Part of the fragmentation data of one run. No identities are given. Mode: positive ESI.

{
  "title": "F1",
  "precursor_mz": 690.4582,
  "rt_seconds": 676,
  "peakList": [[667.4615,89],[667.7957,100],[668.1301,65],[668.4645,31],[668.7997,13],[669.1328,3],[674.2102,3]]
}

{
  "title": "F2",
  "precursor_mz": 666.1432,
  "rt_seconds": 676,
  "peakList": [[117.0930,12],[226.9530,15],[371.2448,9],[380.2506,13],[389.2553,17],[409.2711,17],[438.2927,21],[447.2972,18],[467.3140,13],[467.8113,9],[496.3336,17],[496.8358,9],[505.3390,15],[525.3505,12],[563.3826,10],[621.4219,14],[662.9531,69],[663.2017,100],[663.4553,91],[663.7030,50],[663.9607,22],[664.2042,9],[664.4635,17]]
}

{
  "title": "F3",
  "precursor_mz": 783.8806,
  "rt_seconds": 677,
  "peakList": [[226.9517,3],[409.2719,1],[667.4623,2],[667.7916,2],[754.7667,3],[764.1999,37],[764.5346,44],[764.8679,25],[765.1319,1],[765.2021,13],[765.5351,8],[765.7656,5],[765.8782,2],[766.0256,5],[766.2680,3],[769.0217,3],[769.2730,4],[769.5245,3],[769.7719,3],[770.0236,2],[773.0290,1],[780.0262,8],[780.2794,15],[780.5317,20],[780.7830,8],[781.0326,8],[781.2774,3],[781.5370,3],[781.6534,1],[782.2495,1],[782.3063,1],[782.3553,1],[783.8815,100]]
}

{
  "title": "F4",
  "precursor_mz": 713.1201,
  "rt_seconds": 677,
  "peakList": [[226.9513,4],[265.9640,3],[401.2299,3],[667.4589,97],[667.7939,100],[668.0325,2],[668.1302,59],[668.4642,29],[668.8028,12],[669.1320,3],[693.2159,4],[693.4563,3],[695.4752,3],[696.2255,5],[696.4774,5],[699.4689,4],[699.7172,6],[699.9602,2],[702.0651,3],[702.2733,4],[702.4675,2],[709.6064,4],[709.9980,2],[710.1876,3],[710.2326,4],[710.4806,46],[710.6098,6],[710.7348,71],[710.8136,29],[710.8666,8],[710.9872,56],[711.0803,9],[711.1527,33],[711.2383,32],[711.4843,42],[711.5648,4]]
}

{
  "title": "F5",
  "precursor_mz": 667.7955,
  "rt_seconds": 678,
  "peakList": [[667.1284,1],[667.4607,89],[667.7953,100],[668.1296,68]]
}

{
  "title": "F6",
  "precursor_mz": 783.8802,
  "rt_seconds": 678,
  "peakList": [[226.9537,3],[380.2497,1],[467.3135,1],[667.4591,4],[667.7984,4],[668.1280,2],[755.0113,1],[763.0214,1],[764.1993,31],[764.5349,31],[764.8686,20],[765.2017,9],[765.5360,5],[765.7703,5],[765.8682,2],[766.0139,4],[766.2700,1],[769.0206,3],[769.2684,4],[769.5226,4],[769.7665,3],[770.0214,2],[780.0259,6],[780.2122,2],[780.2806,14],[780.5280,17],[780.7812,11],[781.0288,4],[781.2796,4],[781.5306,2],[781.6339,1],[782.0452,1],[782.3058,2],[783.8802,100]]
}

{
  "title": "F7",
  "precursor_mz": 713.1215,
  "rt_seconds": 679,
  "peakList": [[226.9564,3],[667.3846,4],[667.4611,100],[667.7955,76],[667.9456,2],[668.1292,51],[668.4660,33],[668.7924,11],[669.1436,3],[687.1432,5],[687.4749,2],[693.2159,2],[695.2313,2],[696.2309,3],[696.7252,2],[699.4745,5],[699.7294,5],[699.9745,4],[702.0647,2],[702.2761,2],[702.4730,3],[709.6025,2],[710.0070,2],[710.1320,2],[710.2216,4],[710.4833,37],[710.7347,64],[710.8163,33],[710.9858,52],[711.0843,7],[711.1475,31],[711.2374,40],[711.4843,42],[711.5488,4]]
}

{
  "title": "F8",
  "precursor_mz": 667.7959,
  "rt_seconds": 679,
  "peakList": [[667.1222,1],[667.4607,89],[667.7955,100],[668.1298,68]]
}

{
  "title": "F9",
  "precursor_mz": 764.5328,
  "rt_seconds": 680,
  "peakList": [[101.0719,5],[158.9670,1],[226.9546,2],[438.2833,1],[525.8607,1],[554.3790,1],[667.4791,1],[667.7990,2],[668.1274,1],[710.7274,1],[721.7418,1],[732.4990,1],[732.7482,1],[743.7476,2],[744.0061,3],[744.2615,3],[744.5021,1],[744.7607,1],[747.0071,1],[761.7660,1],[762.0199,1],[762.5101,1],[762.7480,1],[763.0112,1],[764.5333,100]]
}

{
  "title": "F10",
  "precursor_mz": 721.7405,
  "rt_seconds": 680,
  "peakList": [[158.9648,2],[226.9539,6],[607.3929,2],[667.4604,21],[667.7958,19],[668.1267,15],[668.4688,7],[668.7969,2],[685.4401,100],[686.4449,13],[719.6818,2],[719.8732,2],[721.7395,26]]
}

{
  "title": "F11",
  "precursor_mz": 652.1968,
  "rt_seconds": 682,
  "peakList": [[108.0886,4],[158.9666,7],[226.9552,15],[242.9285,3],[243.9467,4],[337.1085,100],[338.1139,18],[648.4434,3],[648.7764,13],[648.9280,2],[649.1168,10],[649.1782,4],[649.4464,7],[650.4384,2],[650.5371,2],[652.1951,45]]
}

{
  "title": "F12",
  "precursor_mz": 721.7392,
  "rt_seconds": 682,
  "peakList": [[226.9533,6],[243.9442,3],[667.4631,20],[667.7953,20],[668.1282,11],[668.4624,5],[668.8026,2],[685.4412,100],[686.4467,16],[718.4911,3],[719.4971,2],[719.6830,2],[719.8732,2],[721.7383,24]]
}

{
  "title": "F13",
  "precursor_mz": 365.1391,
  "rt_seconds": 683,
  "peakList": [[90.9783,77],[158.9658,50],[226.9529,23],[243.1025,7],[365.1385,100]]
}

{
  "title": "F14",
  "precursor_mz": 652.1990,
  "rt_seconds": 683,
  "peakList": [[108.0849,3],[158.9660,9],[226.9545,14],[243.9449,5],[337.1071,100],[338.1096,20],[339.1145,4],[389.2567,2],[648.4408,4],[648.7805,15],[649.1154,5],[649.1849,5],[649.3828,2],[649.4430,11],[652.1970,55]]
}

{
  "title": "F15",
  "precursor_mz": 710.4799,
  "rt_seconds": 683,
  "peakList": [[226.9541,4],[265.9643,3],[365.1374,19],[366.1434,3],[495.2748,3],[551.3260,4],[607.3987,4],[608.4002,3],[663.4535,3],[667.4595,94],[667.7964,100],[667.8815,3],[668.1296,70],[668.4619,22],[668.7905,5],[674.2104,4],[684.8350,3],[686.1339,6],[686.4763,6],[686.8051,51],[687.1446,35],[687.4766,26],[687.8136,6],[688.1395,3],[688.4858,4],[693.2667,3],[694.9890,3],[695.9736,5],[702.0982,3],[706.9664,3],[707.2271,5],[707.4959,23],[707.5721,3],[708.0411,2],[708.4988,11],[710.4820,47]]
}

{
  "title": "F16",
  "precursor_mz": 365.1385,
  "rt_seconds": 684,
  "peakList": [[90.9780,85],[105.0343,4],[158.9656,59],[226.9520,19],[243.1026,6],[365.1391,100]]
}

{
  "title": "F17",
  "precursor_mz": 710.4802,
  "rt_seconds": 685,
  "peakList": [[226.9548,5],[365.1387,39],[366.1422,7],[667.4604,65],[667.7959,87],[668.1306,43],[668.4660,20],[668.7994,6],[669.1359,4],[673.9537,4],[684.4517,3],[686.1296,8],[686.4671,9],[686.8096,100],[687.1431,94],[687.3772,2],[687.4776,49],[687.8054,18],[688.1423,10],[688.4664,5],[693.4680,4],[693.6578,3],[695.4756,3],[701.8768,2],[706.9783,5],[707.2234,3],[707.4951,23],[707.7227,3],[708.0734,3],[708.2778,2],[708.4945,10],[710.4839,55]]
}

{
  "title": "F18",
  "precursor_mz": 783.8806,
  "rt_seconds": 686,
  "peakList": [[158.9661,1],[226.9527,1],[438.2921,1],[438.7931,1],[467.3112,1],[496.3327,1],[525.3543,1],[525.8510,1],[667.7980,1],[764.1998,4],[764.5302,5],[764.8640,3],[765.1985,1],[765.5299,1],[765.7659,1],[769.0258,1],[769.2763,3],[769.5256,3],[769.7707,2],[770.0146,1],[780.0276,3],[780.1975,1],[780.2740,5],[780.5256,6],[780.7786,4],[781.0331,3],[781.2790,1],[781.5264,1],[781.7635,1],[782.1444,1],[782.3427,1],[783.8800,100]]
}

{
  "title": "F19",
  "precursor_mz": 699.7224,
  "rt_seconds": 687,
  "peakList": [[158.9639,17],[226.9531,100],[294.9418,8],[362.9265,14],[430.9111,4],[663.1930,4],[663.4476,4],[667.4620,9],[667.7939,17],[668.1263,14],[668.4627,7],[668.7985,3],[676.7864,6],[677.1288,8],[677.4587,5],[682.4510,4],[684.2670,3],[684.4573,5],[684.6617,4],[684.8512,5],[685.2250,4],[685.4549,4],[695.9855,4],[696.2355,5],[696.4717,6],[696.7213,5],[697.4662,4],[697.5731,5],[699.7252,79]]
}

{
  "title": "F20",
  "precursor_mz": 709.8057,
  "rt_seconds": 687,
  "peakList": [[90.9764,2],[158.9637,3],[226.9516,4],[236.9916,2],[265.9663,2],[365.1386,39],[366.1431,8],[667.4590,42],[667.7940,37],[668.1298,20],[668.4633,11],[684.8330,2],[686.1356,7],[686.4728,8],[686.8082,98],[687.0040,3],[687.1436,100],[687.4765,66],[687.8146,33],[688.1463,13],[688.4781,5],[688.9617,3],[689.4681,2],[693.0619,5],[693.2608,6],[693.4554,4],[693.6625,2],[694.0641,2],[695.2373,2],[706.4822,4],[706.7330,3],[706.9772,4],[707.4897,21],[707.7311,3],[707.9835,3],[708.2271,2]]
}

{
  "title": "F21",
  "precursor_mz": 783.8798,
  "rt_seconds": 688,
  "peakList": [[226.9545,1],[409.2673,1],[438.2892,1],[467.3135,1],[679.4669,1],[747.5085,1],[764.1999,3],[764.5309,3],[764.8644,2],[765.2032,1],[765.5128,1],[765.7769,1],[766.0112,1],[769.0204,1],[769.2715,2],[769.5238,2],[769.7729,1],[770.0241,1],[779.8732,1],[780.0286,2],[780.2054,1],[780.2800,5],[780.5278,6],[780.7807,3],[780.8715,1],[781.0283,3],[781.2831,1],[783.8804,100]]
}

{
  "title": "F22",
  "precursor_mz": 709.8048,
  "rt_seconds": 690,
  "peakList": [[365.1392,13],[366.1427,5],[667.4529,4],[667.7956,8],[668.1327,4],[686.1365,3],[686.4791,2],[686.8078,86],[687.1426,100],[687.4771,69],[687.8113,33],[688.1439,12],[688.4801,4],[706.4839,3],[707.4899,8]]
}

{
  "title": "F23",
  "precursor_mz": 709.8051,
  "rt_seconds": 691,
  "peakList": [[365.1389,12],[366.1461,2],[667.4600,3],[667.7935,4],[668.1309,2],[686.4746,2],[686.8079,91],[687.1420,100],[687.4766,73],[687.8120,39],[688.1443,13],[688.4777,6],[707.4927,8],[707.7205,3],[707.9775,2]]
}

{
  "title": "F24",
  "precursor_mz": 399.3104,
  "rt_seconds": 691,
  "peakList": [[90.9783,3],[129.9889,21],[261.1136,3],[379.3133,4],[396.4673,5],[397.2930,5],[397.4604,3],[399.3114,100]]
}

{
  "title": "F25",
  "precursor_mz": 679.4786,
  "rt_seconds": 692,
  "peakList": [[117.0918,4],[175.1364,5],[186.1253,5],[226.9527,7],[233.1747,4],[313.2063,4],[337.1084,48],[338.1079,11],[351.2277,7],[365.1382,100],[366.1425,23],[371.2390,4],[380.2484,12],[380.7522,6],[389.2524,9],[409.2726,13],[409.7686,8],[438.2905,14],[438.7927,7],[447.2974,9],[467.3157,11],[467.8121,7],[496.3379,8],[496.8344,6],[525.3497,7],[525.8548,5],[554.3710,4],[554.8804,5],[663.1993,5],[663.4532,5],[676.7921,24],[677.1259,27],[677.4590,29],[677.7123,16],[677.8016,9],[677.9627,13]]
}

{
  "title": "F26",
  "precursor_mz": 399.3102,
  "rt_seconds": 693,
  "peakList": [[90.9802,5],[129.9889,11],[158.9655,4],[197.9750,4],[397.3268,2],[399.3114,100]]
}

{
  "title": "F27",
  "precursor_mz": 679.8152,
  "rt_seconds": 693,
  "peakList": [[117.0917,10],[175.1343,6],[331.2080,5],[337.1064,46],[338.1101,7],[351.2292,7],[365.0901,5],[365.1380,100],[366.1413,22],[371.2426,7],[380.2482,10],[380.7482,5],[389.2521,14],[409.2681,18],[409.7704,10],[429.2890,5],[438.2941,21],[438.7967,9],[447.2968,12],[467.3135,18],[467.8111,7],[496.3362,9],[496.8348,7],[505.3347,5],[506.3368,4],[525.3536,7],[525.8641,5],[563.3827,5],[583.4016,6],[663.2083,7],[676.7866,12],[677.1299,18],[677.4616,26],[677.7054,17],[677.9639,10],[678.2145,10]]
}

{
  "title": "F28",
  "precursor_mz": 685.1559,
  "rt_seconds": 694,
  "peakList": [[117.0924,65],[389.2531,67],[409.2726,58],[438.2914,83],[447.2932,94],[467.3123,75],[467.8146,57],[496.3366,93],[505.3384,51],[525.3541,47],[554.3755,49],[563.3800,56],[621.4172,63],[667.4648,100],[667.7910,51],[679.4639,79],[681.8469,45],[682.4575,48],[683.4218,45]]
}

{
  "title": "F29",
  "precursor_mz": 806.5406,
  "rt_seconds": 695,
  "peakList": [[226.9526,11],[265.9623,5],[401.9382,2],[687.1386,4],[769.2795,4],[769.5237,3],[769.7720,3],[783.5439,100],[783.8814,89],[784.2130,67],[784.5490,39],[784.8826,18],[785.2169,6],[785.5479,2],[791.0363,3],[791.2834,5],[791.5392,4],[802.5584,2],[802.8011,3],[802.8873,6],[803.0396,2],[803.2305,4],[803.5598,4],[803.8917,2]]
}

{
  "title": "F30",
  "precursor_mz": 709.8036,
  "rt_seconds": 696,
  "peakList": [[365.1375,5],[686.8072,92],[687.1423,100],[687.4764,69],[687.8116,35],[688.1453,12],[688.4774,4],[706.4882,3],[707.4937,3]]
}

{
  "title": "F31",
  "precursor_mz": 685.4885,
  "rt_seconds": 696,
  "peakList": [[380.2485,71],[389.2503,64],[409.2705,58],[438.2926,88],[447.2932,78],[467.3078,63],[467.8120,56],[496.3372,70],[505.3409,70],[554.3793,61],[563.3773,58],[621.4211,79],[667.4576,59],[667.7948,87],[679.4630,100],[682.2454,76]]
}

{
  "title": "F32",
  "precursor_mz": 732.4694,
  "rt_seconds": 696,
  "peakList": [[158.9667,6],[226.9542,17],[686.8081,89],[687.0732,4],[687.1412,100],[687.4759,57],[687.8099,33],[688.1471,10],[688.4749,5],[699.7224,7],[699.9779,2],[700.2227,4],[700.4838,2],[711.7328,3],[728.7477,2],[728.9970,2],[729.2458,3],[729.4852,6],[729.7396,5],[729.9807,2],[730.1602,21],[730.4973,25],[730.7332,2],[730.8337,22]]
}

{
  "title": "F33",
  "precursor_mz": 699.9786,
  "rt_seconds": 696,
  "peakList": [[90.9773,6],[158.9653,27],[226.9530,100],[294.9380,5],[362.9301,8],[389.2492,4],[409.2738,4],[430.9107,5],[447.2913,4],[505.3374,3],[621.4297,5],[622.4286,3],[679.4595,4],[680.4769,5],[684.2577,5],[684.4562,5],[684.6616,4],[688.4637,4],[696.2141,4],[696.4712,20],[696.7113,12],[696.7984,13],[696.9733,5],[697.1404,10],[697.2236,5],[697.4242,3],[697.4776,3],[697.5475,4],[697.5985,6],[699.9745,67]]
}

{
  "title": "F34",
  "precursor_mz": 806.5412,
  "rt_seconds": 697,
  "peakList": [[226.9533,10],[265.9630,3],[686.8063,3],[687.1430,2],[769.2660,4],[769.7714,2],[783.5450,81],[783.7736,3],[783.8796,100],[784.2125,69],[784.5493,40],[784.8869,18],[785.2144,6],[791.0324,2],[791.2907,3],[791.5346,3],[802.5552,4],[802.8040,3],[802.8886,4],[803.0499,3],[803.2168,5],[803.5583,6]]
}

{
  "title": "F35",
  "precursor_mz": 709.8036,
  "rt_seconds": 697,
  "peakList": [[365.1380,5],[686.8073,88],[687.1414,100],[687.4763,70],[687.8109,34],[688.1447,13],[688.4794,4],[706.1545,2],[706.4894,3],[707.4911,3]]
}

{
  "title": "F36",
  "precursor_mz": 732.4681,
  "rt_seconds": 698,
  "peakList": [[158.9626,2],[226.9521,9],[686.6514,2],[686.8079,100],[687.0538,3],[687.1408,92],[687.2549,2],[687.3433,3],[687.4756,60],[687.8116,29],[688.1447,10],[688.4791,3],[688.8143,2],[699.7245,5],[699.9725,3],[700.2284,4],[706.1602,3],[706.4868,5],[707.1550,2],[728.7317,3],[728.9772,2],[729.4965,2],[729.7454,3],[729.9899,3],[730.0302,2],[730.1657,21],[730.3010,2],[730.4988,34],[730.5829,2],[730.8304,18]]
}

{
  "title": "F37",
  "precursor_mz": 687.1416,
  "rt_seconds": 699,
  "peakList": [[686.4729,1],[686.8067,94],[687.1418,100],[687.4760,67]]
}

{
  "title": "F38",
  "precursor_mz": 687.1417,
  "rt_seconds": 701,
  "peakList": [[686.4689,1],[686.6030,1],[686.8071,94],[687.1417,100],[687.4758,65]]
}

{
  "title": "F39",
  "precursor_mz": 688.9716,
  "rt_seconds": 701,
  "peakList": [[686.8066,85],[687.1412,100]]
}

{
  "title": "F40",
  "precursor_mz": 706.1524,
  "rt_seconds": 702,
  "peakList": [[158.9657,4],[226.9524,13],[365.1378,6],[686.8073,100],[687.1426,98],[687.4775,61],[687.8110,28],[688.1459,8],[688.4732,3],[688.7172,3],[688.9730,2],[706.1546,19]]
}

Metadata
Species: Homo sapiens
Mass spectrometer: impact
Study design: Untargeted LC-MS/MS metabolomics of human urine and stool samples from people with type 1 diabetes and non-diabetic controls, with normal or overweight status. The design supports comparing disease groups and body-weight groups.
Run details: material: Stool; method: C18 RP-UHPLC, positive mode, Bruker Maxis Impact
Data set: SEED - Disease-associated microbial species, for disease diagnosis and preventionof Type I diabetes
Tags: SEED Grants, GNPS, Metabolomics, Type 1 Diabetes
